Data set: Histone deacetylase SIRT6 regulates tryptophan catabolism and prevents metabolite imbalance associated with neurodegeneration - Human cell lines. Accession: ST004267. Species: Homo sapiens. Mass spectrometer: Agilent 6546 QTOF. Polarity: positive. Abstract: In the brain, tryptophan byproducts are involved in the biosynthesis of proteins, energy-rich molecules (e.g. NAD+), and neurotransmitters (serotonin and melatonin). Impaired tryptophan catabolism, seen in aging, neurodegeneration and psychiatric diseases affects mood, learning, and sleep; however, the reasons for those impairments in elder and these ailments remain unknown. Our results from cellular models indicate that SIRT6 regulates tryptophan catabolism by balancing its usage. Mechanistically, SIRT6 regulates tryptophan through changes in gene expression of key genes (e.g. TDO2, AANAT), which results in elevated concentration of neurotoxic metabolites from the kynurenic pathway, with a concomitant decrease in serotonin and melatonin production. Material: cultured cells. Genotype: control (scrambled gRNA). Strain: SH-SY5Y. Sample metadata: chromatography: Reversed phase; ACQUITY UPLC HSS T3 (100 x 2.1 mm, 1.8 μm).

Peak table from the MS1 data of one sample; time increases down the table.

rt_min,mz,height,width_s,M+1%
17.89,380.208,5.8e4,8,23
17.89,53.018,4.9e4,9,-
17.89,100.956,4.8e4,9,-
17.89,202.996,4.5e4,9,-
17.89,126.967,4.2e4,9,-
17.89,147.952,3.9e4,9,-
17.89,324.883,3.6e4,8,-
17.89,144.957,3.6e4,8,-
17.89,322.887,3.4e4,8,-
17.89,295.881,3.3e4,5,-
17.89,94.045,3.2e4,9,-
17.89,336.907,2.7e4,5,-
17.89,228.007,2.6e4,8,-
17.89,139.987,2.3e4,9,-
17.89,99.512,2.3e4,9,-
17.89,72.990,2.3e4,14,-
17.89,257.939,2.2e4,5,-
17.89,97.953,1.9e4,9,-
17.89,304.920,1.8e4,5,-
17.89,829.864,1.8e4,6,80
17.89,204.991,1.7e4,8,-
17.89,326.878,1.7e4,5,-
17.89,444.255,1.6e4,10,59
17.89,82.537,1.6e4,8,-
17.89,169.046,1.6e4,8,-
17.89,103.962,1.5e4,9,-
17.89,283.856,1.4e4,5,-
17.89,843.880,1.4e4,9,101
17.89,113.518,1.4e4,10,-
17.89,128.962,1.4e4,9,-
17.89,146.988,1.3e4,38,-
17.89,85.941,1.3e4,8,-
17.91,71.990,7.2e4,10,-
17.91,138.980,5.9e4,10,-
17.91,114.016,4.3e4,9,-
17.91,93.005,4.3e4,10,-
17.91,71.492,3.0e4,10,-
17.91,144.990,2.7e4,36,-
17.91,70.494,2.2e4,9,-
17.91,115.964,1.8e4,10,-
17.91,133.930,1.8e4,11,-
17.91,844.879,1.6e4,8,74
17.91,185.998,1.5e4,6,-
17.91,215.983,1.4e4,11,-
17.93,952.462,3.1e4,14,98
17.93,534.938,2.4e4,15,82
17.93,288.892,2.4e4,8,-
17.93,273.916,2.2e4,6,-
17.93,156.076,1.5e4,23,-
17.95,84.959,4.1e4,9,-
17.95,839.913,2.9e4,11,93
17.95,851.930,1.5e4,13,98
17.95,70.012,1.4e4,10,-
17.95,822.936,1.4e4,24,88
17.95,829.932,1.2e4,14,84
17.97,195.993,8.2e4,15,17
17.97,82.022,7.9e4,13,-
17.97,102.034,7.2e4,13,-
17.97,806.933,5.2e4,11,88
17.97,171.959,4.7e4,13,-
17.97,792.917,4.7e4,10,83
17.97,154.966,4.7e4,14,-
17.97,109.521,4.3e4,10,-
17.97,83.517,2.9e4,14,-
17.97,68.495,2.5e4,13,-
17.97,800.405,2.5e4,10,85
17.97,130.521,2.4e4,11,-
17.97,814.420,2.3e4,10,106
17.97,544.282,2.2e4,16,93
17.97,830.930,1.9e4,13,84
17.97,173.956,1.8e4,21,-
17.97,920.938,1.7e4,15,97
17.97,560.278,1.7e4,11,66
17.97,943.478,1.6e4,20,75
17.97,256.915,1.5e4,16,-
17.97,130.933,1.4e4,13,-
17.97,143.996,1.4e4,6,-
17.97,414.756,1.4e4,9,-
17.97,61.509,1.4e4,11,-
17.97,199.998,1.4e4,8,-
17.99,815.467,2.0e4,21,72
17.99,801.939,1.7e4,19,58
18.02,811.953,7.4e4,16,86
18.02,87.509,3.6e4,15,-
18.02,924.501,2.4e4,30,96
18.02,710.414,1.7e4,25,81
18.02,110.509,1.7e4,16,-
18.04,541.638,2.1e4,19,85
18.04,639.223,2.0e4,28,-
18.04,882.966,1.5e4,19,84
18.04,945.950,1.4e4,50,-
18.04,146.165,1.2e4,15,-
18.04,722.413,1.2e4,18,81
18.06,773.944,7.2e4,31,79
18.06,892.979,6.0e4,18,92
18.06,947.452,3.9e4,23,95
18.06,938.463,2.9e4,20,68
18.06,966.979,2.6e4,23,89
18.06,948.953,2.5e4,18,65
18.06,814.965,2.4e4,19,58
18.06,891.657,2.1e4,31,-
18.06,631.970,1.8e4,25,91
18.06,204.086,1.8e4,35,-
18.06,802.441,1.5e4,20,66
18.08,366.139,1.1e5,31,17
18.08,184.073,4.8e4,23,-
18.08,745.249,2.4e4,28,-
18.08,910.485,1.9e4,31,84
18.08,595.655,1.9e4,20,101
18.10,787.959,8.4e4,31,94
18.10,980.994,3.5e4,25,89
18.10,152.477,3.0e4,19,-
18.10,789.465,2.1e4,33,-
18.10,994.517,1.7e4,19,90
18.10,644.989,1.3e4,26,95
18.10,794.967,1.2e4,29,-
18.12,292.102,6.0e4,31,-
18.12,140.951,4.7e4,20,-
18.12,930.481,3.6e4,29,56
18.12,704.355,2.8e4,28,106
18.12,946.451,2.5e4,58,-
18.12,970.982,2.0e4,18,94
18.12,125.964,1.8e4,15,-
18.12,178.990,1.4e4,19,-
18.12,772.044,1.3e4,24,120
18.12,865.440,1.3e4,26,91
18.14,149.988,8.9e4,20,14
18.14,788.963,4.7e4,31,-
18.14,918.686,4.3e4,30,60
18.14,890.654,3.6e4,30,-
18.14,348.069,3.4e4,100,-
18.14,454.154,3.0e4,33,23
18.14,108.961,1.7e4,23,-
18.14,654.333,1.7e4,26,88
18.14,647.657,1.5e4,28,106
18.14,714.036,1.5e4,29,-
18.14,801.974,1.4e4,33,53
18.16,919.491,8.7e4,36,97
18.16,96.011,3.1e4,20,-
18.16,941.473,1.9e4,21,72
18.16,181.977,1.8e4,20,-
18.16,826.061,1.4e4,25,130
18.18,930.983,3.0e4,30,40
18.18,933.506,2.6e4,33,-
18.18,705.025,2.0e4,28,-
18.18,875.395,1.5e4,31,-
18.20,613.330,3.2e4,35,94
18.20,116.524,1.5e4,20,-
18.22,885.409,2.2e4,29,-
18.22,946.953,2.2e4,58,-
18.22,884.739,2.2e4,28,-
18.22,274.092,1.5e4,36,-
18.25,934.008,2.5e4,35,59
18.27,687.801,1.7e4,29,-
18.27,875.729,1.5e4,31,106
18.29,60.050,2.1e4,24,-
18.29,688.053,1.9e4,28,-
18.31,885.742,1.6e4,31,-
18.33,917.403,3.5e4,30,18
18.33,238.943,1.6e4,13,-
18.33,122.089,1.5e4,11,-
18.35,916.398,3.7e4,30,-
18.35,688.304,1.5e4,25,-
18.39,917.737,2.5e4,30,-
18.39,885.073,2.4e4,29,-
18.39,925.741,2.0e4,28,143
18.39,758.013,1.8e4,30,96
18.39,687.549,1.7e4,18,69
18.39,709.328,1.4e4,33,98
18.39,119.082,1.2e4,10,-
18.41,916.732,4.4e4,31,109
18.41,763.679,3.1e4,31,-
18.41,162.907,2.1e4,24,-
18.41,749.341,1.8e4,29,116
18.45,764.013,1.9e4,33,-
18.48,282.910,8.0e4,23,19
18.48,241.883,4.6e4,20,17
18.48,165.982,2.4e4,24,-
18.50,254.915,1.3e4,9,-
18.54,763.345,3.0e4,33,-
18.68,132.003,1.3e4,109,-
18.70,97.529,2.0e4,53,-
18.77,77.015,1.7e4,54,-
18.87,199.029,4.4e4,93,-
18.87,83.517,1.6e4,95,-
18.89,261.490,1.5e4,132,-
18.91,122.089,1.4e4,24,-
19.02,171.034,1.3e4,80,-
19.04,84.959,1.7e4,100,-
19.10,67.996,1.5e4,63,-
19.10,145.035,1.3e4,119,-
19.12,174.953,5.6e4,88,-
19.12,98.512,3.2e4,60,-
19.12,99.010,1.4e4,55,-
19.14,81.937,7.7e4,63,-
19.14,131.929,3.9e4,85,-
19.16,200.994,4.3e4,65,-
19.19,153.982,5.4e4,80,-
19.19,109.943,4.5e4,63,-
19.19,72.937,2.5e4,81,-
19.19,247.943,1.9e4,58,-
19.21,180.989,9.6e4,68,-
19.21,69.494,1.3e4,55,-
19.23,285.893,1.3e4,44,-
19.25,287.888,7.4e4,45,13
19.25,110.521,6.2e4,65,-
19.25,328.914,2.1e4,46,-
19.25,209.945,1.7e4,95,-
19.25,271.916,1.5e4,59,-
19.25,277.859,1.4e4,54,-
19.27,109.022,4.2e4,60,-
19.29,120.968,1.4e4,61,-
19.31,181.988,4.8e4,88,-
19.33,139.963,6.5e4,68,8
19.33,142.960,4.5e4,64,-
19.33,113.963,4.2e4,63,-
19.33,294.862,1.6e4,73,-
19.35,127.457,3.1e4,60,-
19.35,318.886,2.1e4,49,-
19.35,328.433,1.7e4,96,-
19.35,127.961,1.6e4,51,-
19.35,133.927,1.3e4,86,-
19.37,140.961,3.7e4,89,-
19.37,98.008,1.5e4,79,-
19.37,371.949,1.4e4,90,-
19.39,147.970,5.9e4,54,7
19.39,246.642,1.2e4,48,-
19.41,336.935,1.3e4,108,22
19.44,186.981,6.0e4,105,-
19.44,304.891,2.7e4,66,-
19.46,143.959,2.4e4,113,-
19.46,258.885,1.4e4,70,-
19.46,276.896,1.2e4,69,-
19.48,97.968,7.4e4,68,-
19.48,112.955,5.8e4,86,-
19.48,140.951,4.0e4,85,-
19.48,181.977,1.7e4,80,-
19.56,357.447,2.0e4,100,-
19.58,348.946,4.8e4,84,14
19.60,351.435,2.7e4,101,-
19.64,138.480,1.6e4,78,-
19.69,124.956,1.2e4,79,-
19.71,149.955,1.3e4,79,-
19.73,350.932,2.5e4,133,-
20.04,118.094,3.3e4,56,-
21.71,118.093,3.5e4,14,-
